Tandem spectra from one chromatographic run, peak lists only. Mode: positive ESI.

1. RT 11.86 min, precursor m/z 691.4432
93.1084:46 161.0939:53 177.0966:50 205.0860:143 207.0969:42 223.0956:84 223.1392:44 237.1072:43 251.0908:456 252.0959:90 269.1060:66 320.1994:48 347.1432:70 433.2580:47 458.3792:56 519.2892:114 520.2931:78 565.2537:42 579.3121:76 580.3045:47 610.4645:40 631.4129:153 632.4224:66 633.4289:59 688.4745:169 689.4708:44 689.5149:68 691.4389:999

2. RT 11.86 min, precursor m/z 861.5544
149.0609:155 163.1105:282 205.1198:116 219.1700:136 267.1203:210 303.1246:159 309.1333:109 332.1871:163 378.1913:109 415.1742:999 416.1792:263 471.2349:780 472.2455:373 527.2973:954 528.3001:239 563.2241:157 581.2437:111 619.2893:120 637.2969:303 675.3522:221 676.3768:138 693.3657:290 694.3569:186 731.4138:470 749.4268:426 750.4220:291 859.5460:159 861.5463:377

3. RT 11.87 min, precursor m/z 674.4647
115.0857:449 133.0870:160 182.0804:228 184.1077:279 200.0993:207 211.1290:289 284.2846:194 290.1492:194 295.1396:160 296.1254:160 321.2036:177 335.2235:279 391.2707:180 393.3040:197 417.3011:163 421.2409:221 529.3740:367 530.3759:265 561.3831:221 575.5002:211 577.5201:231 655.5042:231 671.4507:248 671.5114:289 672.5372:285 672.6753:211 672.8868:197 674.4595:999

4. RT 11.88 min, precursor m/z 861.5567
163.1114:160 267.1251:72 323.1862:103 365.1908:80 415.1740:999 416.1792:216 471.2370:601 472.2425:211 527.2990:859 528.3040:303 529.3057:80 563.2233:177 564.2231:85 581.2353:91 582.2401:79 619.2907:109 637.2997:326 638.2968:145 675.3557:152 693.3616:436 694.3645:234 731.4134:198 732.4201:94 749.4256:462 750.4279:226 751.4339:141 858.5215:73 861.5500:187

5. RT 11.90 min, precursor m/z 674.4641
151.0759:169 165.0914:230 166.0923:137 191.1402:175 199.0918:140 202.0818:175 253.1170:178 287.1387:210 291.2264:128 293.1780:175 294.1339:361 327.1786:175 391.2782:233 421.2487:143 671.4865:111 671.6083:140 672.4457:117 672.5359:125 672.6179:189 674.4590:999

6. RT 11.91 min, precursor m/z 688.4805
161.0981:81 177.0891:61 178.0984:56 187.0719:96 205.0844:360 206.0878:62 207.0983:60 223.0941:100 233.0795:144 251.0913:999 252.0942:137 269.1001:188 308.1527:107 325.1691:82 407.1641:66 459.2710:134 497.3154:55 519.2917:181 520.2954:113 571.3986:114 576.3499:106 579.3113:91 628.4547:52 631.4117:220 632.4236:111 686.4539:241 686.5827:66 688.4755:385

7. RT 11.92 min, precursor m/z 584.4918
105.0704:603 121.0628:572 125.1358:656 149.0391:656 159.1168:489 171.0688:448 207.1738:489 211.0549:458 219.1727:708 268.1216:437 281.1443:552 284.2879:427 301.1563:916 312.2948:624 315.1895:603 441.3179:770 442.3221:843 564.4512:468 565.4705:479 568.4443:531 582.3316:999 582.3844:624 584.4863:958

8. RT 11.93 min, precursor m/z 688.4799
177.0891:80 187.0756:152 189.0917:75 205.0846:524 215.0705:89 223.0955:176 224.0968:93 233.0814:272 249.1088:74 251.0913:999 252.0943:189 262.1467:75 269.1019:652 290.1371:65 307.1522:82 325.1626:135 407.1654:95 497.3085:76 515.3283:67 519.2917:296 571.3876:68 576.3474:102 579.3144:94 628.4582:84 631.4151:344 632.4199:91 686.4609:200 688.4733:467

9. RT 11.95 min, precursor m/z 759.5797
79.1018:84 234.1490:83 236.1475:80 253.0679:84 474.3794:99 476.3882:64 494.3390:67 497.3532:83 535.3371:129 536.3282:173 540.3832:96 586.4232:90 617.5441:61 647.4468:147 648.4509:84 649.4561:55 668.5428:68 692.4530:58 755.6601:65 756.5621:119 757.3699:61 757.5704:170 759.5720:999

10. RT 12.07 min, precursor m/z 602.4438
133.0643:81 151.0747:77 161.0589:161 179.0705:215 189.0542:199 197.0802:59 207.0653:436 208.0683:51 225.0765:999 226.0782:72 281.1401:59 299.1489:64 321.1283:47 378.1861:48 411.2725:101 412.2773:50 433.2560:360 434.2606:60 489.3226:47 490.3166:125 491.3183:92 493.2786:152 494.2799:70 523.3938:44 545.3825:280 546.3823:143 600.4210:117 602.4377:486

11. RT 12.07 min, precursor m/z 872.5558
197.0948:59 280.1696:42 281.1880:62 298.1787:74 308.1618:105 317.1754:45 326.1714:166 344.1850:116 344.2154:71 372.1774:63 373.1901:42 390.1895:199 400.2439:48 508.3106:72 640.3734:53 687.4304:85 700.4142:54 753.5200:87 761.4506:52 791.5819:67 812.5378:97 813.5488:114 814.5592:56 834.5196:52 855.5214:54 868.7314:58 870.4989:58 872.5448:999

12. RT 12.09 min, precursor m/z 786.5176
273.1867:44 282.1492:48 284.1657:46 300.1591:204 301.1509:55 305.1503:43 311.1445:43 318.1699:137 319.1669:67 323.1655:52 328.1509:69 344.1860:41 346.1640:176 347.1733:69 364.1769:142 420.2429:57 555.3396:57 611.3962:53 666.4666:49 667.4760:63 706.5456:65 726.4933:122 727.4947:55 727.5275:84 728.5225:41 761.3926:44 784.5502:41 786.5106:999

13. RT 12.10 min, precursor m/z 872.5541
146.1183:60 197.1339:55 247.2051:82 326.1714:133 344.1828:78 345.1824:78 354.1667:71 372.1808:286 373.1859:67 390.1924:330 414.1942:60 463.2945:57 481.2287:58 590.3048:51 606.3845:57 692.4960:60 700.4211:51 752.5071:54 753.5257:94 791.5792:68 809.5864:63 812.5291:254 813.5428:127 814.5555:51 869.5832:132 870.5881:88 870.6350:69 872.5457:999

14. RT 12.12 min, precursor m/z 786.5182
216.1028:26 254.1524:51 272.1637:45 282.1466:59 292.1561:27 300.1577:63 318.1685:72 319.1667:26 328.1547:47 346.1653:222 347.1694:73 364.1730:63 365.1754:44 420.2467:40 554.3441:50 556.3448:27 593.4055:27 614.3615:86 615.3585:55 666.4681:94 667.4843:46 674.3818:43 726.4861:187 727.4968:86 728.5052:39 729.5222:26 783.5859:29 786.5112:999

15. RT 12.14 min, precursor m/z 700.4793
118.1213:36 160.9817:43 173.0636:48 228.1445:67 249.1411:40 261.1023:57 264.9222:46 274.1451:78 285.0990:48 292.1547:98 300.1563:56 302.1402:58 320.1501:342 321.1543:121 416.1986:83 420.2381:56 528.3277:100 530.3260:47 530.3606:46 588.3550:37 589.3403:41 593.4077:41 640.4551:121 641.4576:53 642.4695:46 698.4797:45 698.5724:47 700.4724:999

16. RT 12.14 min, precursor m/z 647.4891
133.1010:68 189.1219:68 210.1821:69 266.2854:56 390.2454:59 549.4905:56 550.4862:71 621.4626:69 626.4628:57 644.4774:102 644.5927:127 645.4843:133 645.5624:80 645.6102:51 647.4832:999

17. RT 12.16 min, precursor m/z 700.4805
145.0624:29 228.1398:47 246.1489:67 247.1496:28 256.1331:104 261.1093:31 265.1051:27 274.1428:87 275.1445:37 276.1495:29 292.1542:80 302.1378:146 303.1419:40 320.1503:193 321.1518:72 338.1563:26 416.2063:57 417.2106:34 528.3275:178 529.3369:55 584.3897:25 588.3489:128 589.3532:46 640.4560:143 641.4548:63 642.4525:35 697.4673:26 700.4747:999

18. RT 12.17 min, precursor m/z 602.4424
151.0808:54 179.0724:75 186.0929:57 207.0679:125 209.0723:55 225.0757:162 243.0855:69 264.2721:78 321.1317:95 358.1596:58 376.1677:84 378.1840:83 411.2786:62 412.2739:70 433.2565:127 434.2441:105 463.2969:122 483.5176:57 488.3392:90 489.3056:60 490.3115:219 491.3205:100 493.2755:61 545.3776:76 584.4456:95 599.4092:72 600.4267:259 602.4383:999

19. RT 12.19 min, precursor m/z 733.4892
122.1006:64 236.1506:129 256.1289:61 267.1674:72 279.0811:62 280.0921:68 323.1099:72 446.3890:155 447.2582:78 447.3867:95 450.2211:96 456.3606:71 474.3807:148 475.3705:67 501.4049:64 509.2343:61 561.3383:195 562.3486:93 604.4639:62 621.3647:88 623.3561:65 673.4711:140 674.4690:60 719.5053:76 731.5167:65 731.5597:129 731.6307:93 733.4876:999

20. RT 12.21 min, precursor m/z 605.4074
173.1293:57 205.1971:72 207.0644:130 215.0971:79 218.8770:82 225.0722:167 226.0817:69 260.1400:68 304.2987:118 364.2182:58 432.3135:115 490.3235:62 492.4330:57 493.2880:67 519.3651:58 545.4261:69 546.3780:84 602.4406:94 602.5433:72 603.4590:999 603.5588:60 605.4038:415

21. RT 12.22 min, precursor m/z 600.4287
121.0661:174 177.0862:222 179.0732:353 191.1102:246 207.0663:174 225.0758:202 295.1848:274 346.2339:155 360.1766:159 360.2833:274 375.1955:238 378.1937:190 455.3270:190 493.2794:230 545.3671:202 546.4966:178 586.4596:166 597.3214:190 598.4476:178 600.4222:999

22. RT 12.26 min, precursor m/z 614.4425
110.1013:30 122.0955:29 134.1055:30 147.1159:35 149.1314:45 153.1288:28 163.1591:28 193.0835:38 221.0402:26 239.0874:34 257.0647:30 316.1146:45 360.2475:33 372.1814:39 373.1740:42 390.1884:145 391.1919:44 418.2758:39 429.2599:28 502.3144:408 503.3185:93 504.3141:33 559.3842:35 611.4435:54 612.3047:39 612.5456:25 612.6167:24 614.4373:999

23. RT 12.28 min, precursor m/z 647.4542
124.0725:34 153.0058:70 236.0915:36 332.1125:39 373.2486:23 406.1890:25 423.1994:105 446.3160:31 517.3208:24 518.3080:21 535.3259:320 535.7404:24 536.3276:62 549.4984:65 627.5684:30 637.3657:29 643.2737:25 645.3120:28 645.4595:60 645.5064:68 645.5820:33 647.4520:999

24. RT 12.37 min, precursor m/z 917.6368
268.1401:106 289.1117:75 309.0946:76 311.1049:102 333.0977:203 351.1115:286 448.2007:132 463.3056:99 489.3138:87 569.2822:106 607.2471:127 633.3545:75 742.4530:83 745.4842:125 747.5027:83 789.9954:168 801.5411:116 854.5850:120 857.6127:173 858.6117:116 860.6419:99 899.5554:104 913.6213:111 914.5963:328 914.6599:194 915.6036:291 915.6722:196 917.6299:999

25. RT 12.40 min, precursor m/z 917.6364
241.0866:48 261.1062:63 287.0937:54 293.1035:56 324.1078:53 333.1025:69 351.1083:219 352.1073:99 401.2724:66 463.3077:64 489.3090:61 525.2415:80 551.2662:77 565.9700:53 677.9843:112 745.4735:117 746.5013:46 789.9921:113 805.5114:56 807.5040:72 854.5651:55 857.6127:179 858.6078:63 900.5751:57 914.6008:169 914.6702:126 915.6096:120 917.6342:999

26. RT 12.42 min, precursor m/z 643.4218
121.0168:35 131.0691:23 146.1159:34 195.0607:30 200.1584:24 237.2201:15 281.1032:57 385.2320:16 387.2480:16 471.3390:99 472.3551:33 473.3420:15 535.3188:16 549.5001:33 557.3835:209 558.3848:41 559.3806:30 637.7335:18 640.4428:26 640.4952:19 640.5796:34 641.3185:36 641.4677:31 641.5033:55 643.4167:999

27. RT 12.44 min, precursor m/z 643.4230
105.0683:30 153.0058:19 155.0183:14 171.0127:35 195.0624:57 196.0712:20 225.0843:20 242.9768:20 281.0978:18 283.2727:20 298.3227:20 301.1105:13 322.2535:19 387.3120:20 471.3446:148 472.3409:39 473.3453:13 557.3803:317 558.3765:73 559.3815:17 635.3572:20 640.4680:17 640.5928:14 641.3398:43 641.4085:23 641.4697:30 641.5949:15 643.4166:999

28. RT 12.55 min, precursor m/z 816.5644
259.1017:234 265.1086:164 283.1193:168 288.0980:176 293.1640:144 305.0984:533 306.1097:154 323.1093:655 361.1675:164 433.2405:127 445.2576:135 450.1432:131 475.2173:133 587.4973:133 594.4017:135 702.4341:156 703.4280:148 707.3924:178 754.5421:222 755.5358:183 756.5283:269 757.5412:135 759.4996:412 760.5051:238 761.5006:234 813.5538:556 814.5474:691 816.5540:999

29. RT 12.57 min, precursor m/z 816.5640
231.1019:206 233.1247:121 241.0854:141 259.0977:204 261.1147:118 277.1059:227 281.1026:131 287.0910:347 295.1237:136 305.1028:351 305.1520:129 323.1112:613 324.1118:121 334.1632:111 379.1710:265 380.1722:152 445.2625:119 482.2789:126 647.3969:111 703.4375:128 705.4584:167 756.5381:195 758.5503:113 759.5031:437 760.4969:136 813.5559:441 814.5536:397 816.5551:999

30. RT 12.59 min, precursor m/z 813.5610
100.0736:277 209.2175:259 259.0932:589 270.1510:370 277.1057:272 279.1177:272 287.0880:330 293.1721:348 305.1020:397 316.1609:415 323.1100:660 362.1608:941 398.1943:259 477.3143:326 490.3069:268 559.2274:254 587.4789:361 645.4199:272 704.4263:308 754.5305:343 756.5390:441 757.5442:410 759.5070:361 811.4376:259 811.5414:285 811.6219:339 811.6927:277 813.5609:999

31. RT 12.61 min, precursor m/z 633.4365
132.1073:116 315.1468:90 387.7158:125 409.1824:90 410.1901:129 411.1968:141 521.3091:190 522.3212:163 523.3244:349 524.3259:184 577.3712:219 630.3417:172 630.4900:114 630.5432:106 631.4434:423 631.5256:155 633.4353:999

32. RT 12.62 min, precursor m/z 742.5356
116.0698:68 132.1014:66 236.1010:84 236.1438:84 262.2520:130 377.2082:64 380.3133:133 381.3082:105 440.3806:84 462.2230:70 502.2766:105 559.2657:97 560.2600:96 569.4518:81 570.4456:78 616.3972:88 619.2834:195 620.2916:80 655.4837:386 656.4935:284 724.5836:98 725.5704:58 738.6128:150 739.5126:106 739.6204:118 740.5084:196 740.6327:92 742.5329:999

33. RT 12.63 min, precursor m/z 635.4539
121.0256:32 250.1393:23 262.2492:20 353.2337:38 409.1829:23 409.2484:20 411.2016:43 465.2582:20 467.2586:21 519.4713:30 521.3122:89 522.3117:64 523.3259:141 524.3236:116 616.4592:24 631.4282:21 632.4328:41 633.3433:36 633.4331:395 635.4498:999

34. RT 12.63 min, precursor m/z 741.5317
236.1466:39 261.1230:44 262.2521:91 263.2774:38 380.3203:80 381.3119:38 419.2856:43 439.3954:41 474.3735:72 482.3850:49 489.3881:32 499.3758:34 559.2701:56 560.2885:75 569.4473:66 570.4473:36 587.2698:49 619.2870:132 620.2930:73 639.3746:42 655.4887:238 656.4952:87 657.4893:52 737.6047:72 738.6146:103 739.5123:63 739.6334:116 741.5266:999

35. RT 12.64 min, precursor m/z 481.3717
96.0794:54 263.1983:42 271.2378:43 287.2703:52 428.6878:52 479.2088:34 479.3897:49 481.3677:999

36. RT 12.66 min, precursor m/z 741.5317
205.1129:28 213.1339:21 236.1509:47 237.1534:55 262.2545:46 336.3299:23 380.3152:94 439.3860:34 447.7717:28 475.3836:40 484.4085:21 520.4059:28 553.3849:20 569.4564:50 570.4583:28 619.2922:34 620.2839:33 655.4919:202 656.4853:27 657.4943:33 724.5772:31 726.4949:29 737.6140:54 738.4750:20 738.6232:65 739.5120:82 739.6166:69 741.5274:999

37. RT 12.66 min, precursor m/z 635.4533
108.0814:237 147.1251:66 178.9321:43 347.1852:71 353.2297:95 383.2067:60 409.1758:91 521.3069:145 522.3125:71 523.0270:65 523.3198:156 524.3323:76 531.4319:59 553.3925:67 632.4501:83 632.5560:43 633.3413:90 633.4393:340 635.4520:999

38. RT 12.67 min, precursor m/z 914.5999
124.0528:75 293.2031:84 311.1164:67 315.1740:75 328.1851:114 337.2613:84 352.1158:87 358.1751:105 360.1863:66 372.1829:100 374.1925:79 400.1748:129 418.1854:180 419.1877:129 743.4528:90 745.4734:83 854.5771:143 855.5942:133 857.5877:75 858.6023:71 859.6567:71 899.5572:178 900.5612:72 911.5987:121 911.6602:124 912.5012:78 912.6442:87 914.5975:999

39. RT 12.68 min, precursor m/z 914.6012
287.0849:64 291.2309:81 311.1097:74 332.1827:192 333.1848:71 344.1916:95 354.1668:79 361.1865:65 372.1812:148 378.1942:70 383.3176:69 400.1778:67 418.1825:201 419.1886:90 474.1055:81 684.4632:101 738.4884:77 804.4714:92 854.5817:92 855.5731:80 856.5772:98 858.5927:126 859.6246:90 900.5609:72 911.6464:70 912.5934:67 912.6434:110 914.5938:999

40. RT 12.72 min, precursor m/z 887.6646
152.0406:53 172.1038:58 261.0779:75 263.2322:52 499.2868:34 553.3796:44 559.2473:36 609.2671:34 610.2647:54 611.2770:37 616.5103:54 618.3635:55 664.4105:36 775.5323:99 777.5374:39 827.5875:66 884.5824:60 885.5809:47 887.6562:999

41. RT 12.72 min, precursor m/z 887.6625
149.1339:36 301.2152:39 313.1784:33 314.1851:47 355.1474:37 382.1459:44 418.1906:49 493.2650:28 611.3068:37 646.3898:32 733.4846:42 775.5332:173 776.5305:47 777.5390:28 883.7688:23 884.6639:23 885.5807:39 885.6586:27 887.6589:999

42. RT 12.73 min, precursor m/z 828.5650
277.1010:64 285.1706:61 288.1556:139 301.1945:62 302.1709:184 306.1681:78 316.1604:74 328.1589:103 330.1669:60 334.1640:178 346.1629:77 352.1804:72 364.1728:64 374.1572:127 375.1649:87 392.1739:81 546.3007:61 548.3041:90 582.9032:60 656.4127:80 658.4315:74 768.5398:189 769.5417:97 770.5571:139 824.6158:84 825.6459:74 826.7028:67 828.5595:999

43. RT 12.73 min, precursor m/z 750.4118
146.1159:33 217.1004:34 313.1774:32 342.2256:25 377.2169:30 387.1967:30 464.2578:35 472.3541:29 495.2889:55 553.3823:26 636.3974:25 655.3115:28 688.5117:40 693.3445:53 694.3472:32 695.3527:44 696.3495:33 709.3798:999 710.1436:27 710.3834:533 711.3795:609 712.3825:318 713.3773:71 747.5067:51 747.5779:47 748.0474:26 748.5339:259 750.4080:36

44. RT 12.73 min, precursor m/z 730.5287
215.0713:143 217.0875:210 221.0816:132 233.0815:517 235.0994:130 239.0917:176 243.0646:134 251.0917:188 261.0768:353 279.0869:999 280.0881:225 297.0995:299 307.1516:134 353.1683:144 449.2179:147 474.3712:145 539.3583:145 561.3380:265 562.3515:138 616.3889:120 618.4056:124 619.4037:195 621.3575:292 673.4632:578 674.4687:197 727.5154:194 728.5043:300 730.5187:750

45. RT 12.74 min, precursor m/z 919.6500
245.0748:113 291.1238:117 293.1016:78 305.1073:144 314.1765:140 321.1345:110 332.1879:143 333.0950:97 342.1725:157 351.1062:242 356.1814:110 358.1633:78 360.1751:118 378.1903:222 381.1543:77 401.2612:84 430.1424:88 445.2944:95 677.9650:90 797.5477:104 856.5865:288 857.6040:140 858.6055:95 859.6157:94 915.5934:366 916.6110:999 917.6216:991 919.6445:294

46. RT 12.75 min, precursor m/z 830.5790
122.0946:64 231.1011:117 277.1044:155 288.1560:110 289.1629:63 295.1180:108 302.1724:86 303.1789:75 306.1732:61 312.1576:70 328.1500:109 332.1506:89 334.1632:223 335.1711:95 374.1571:254 391.2086:80 400.2417:77 656.4160:62 658.4198:79 718.4512:100 719.4506:100 768.5428:114 769.5468:80 770.5527:144 771.5688:68 828.5571:866 828.6508:83 830.5749:999

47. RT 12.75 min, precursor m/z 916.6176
269.0814:143 286.1768:140 287.0884:121 293.1676:98 305.1046:93 314.1736:139 321.1320:112 332.1862:190 333.0985:115 351.1135:94 354.1726:197 360.1836:151 378.1864:210 382.1655:103 396.2152:110 400.1728:83 684.4493:95 745.4778:117 796.5743:165 801.5440:86 854.5738:135 855.5992:185 856.5847:139 857.5975:181 858.6014:95 913.6238:304 914.5942:677 916.6117:999

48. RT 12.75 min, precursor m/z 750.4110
146.1136:30 150.0901:26 197.9754:28 255.2782:30 303.1826:28 313.1674:41 377.2175:22 506.4094:28 545.1747:29 575.3584:32 590.4700:22 653.3061:23 688.4963:35 693.3434:40 695.3543:43 709.3077:20 709.3795:999 709.5176:23 710.0101:27 710.3814:541 711.3791:688 712.3783:275 713.3934:45 747.5131:104 747.6347:32 748.5317:82

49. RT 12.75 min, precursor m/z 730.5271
189.0910:105 205.0862:213 207.1015:117 215.0719:245 233.0788:593 235.0983:172 237.0809:126 251.0930:240 261.0770:284 262.0808:117 279.0864:999 280.0890:167 294.1338:117 297.0968:416 298.0993:111 361.2316:118 449.2163:121 561.3412:215 562.3400:140 621.3578:104 622.3633:154 673.4686:308 673.5236:107 674.4689:151 727.5051:150 728.0098:150 728.5101:322 730.5211:878

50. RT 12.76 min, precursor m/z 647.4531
145.0984:45 176.1057:45 190.1211:84 193.0506:130 205.8511:50 211.0594:122 228.1233:55 230.1494:45 235.1362:69 240.1411:69 245.1137:46 286.1407:197 304.1537:106 322.1655:51 332.1564:62 350.1560:48 423.2002:61 518.3524:71 535.3245:117 537.3454:73 549.4971:56 590.4569:58 643.5640:53 644.5883:85 645.4598:70 645.4935:117 645.5694:61 647.4470:999

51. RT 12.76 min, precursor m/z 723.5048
195.2093:94 205.0900:81 247.1896:96 279.0778:94 285.2493:63 296.1492:79 312.2584:63 332.1926:90 419.2693:56 460.4066:64 469.2700:193 495.2893:360 499.2396:190 500.2387:108 515.3813:168 539.3531:53 611.3718:85 685.4150:56 686.4363:52 687.5644:52 705.5195:52 720.5139:213 720.5718:82 720.6462:64 721.4618:212 721.5921:115 721.6544:96 723.4973:999

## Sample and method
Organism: Cyanobacteria
MS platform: maXis
Preparation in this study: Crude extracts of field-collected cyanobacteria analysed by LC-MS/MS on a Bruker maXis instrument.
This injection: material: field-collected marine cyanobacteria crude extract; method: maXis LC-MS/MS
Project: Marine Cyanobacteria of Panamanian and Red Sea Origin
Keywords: cyanobacteria
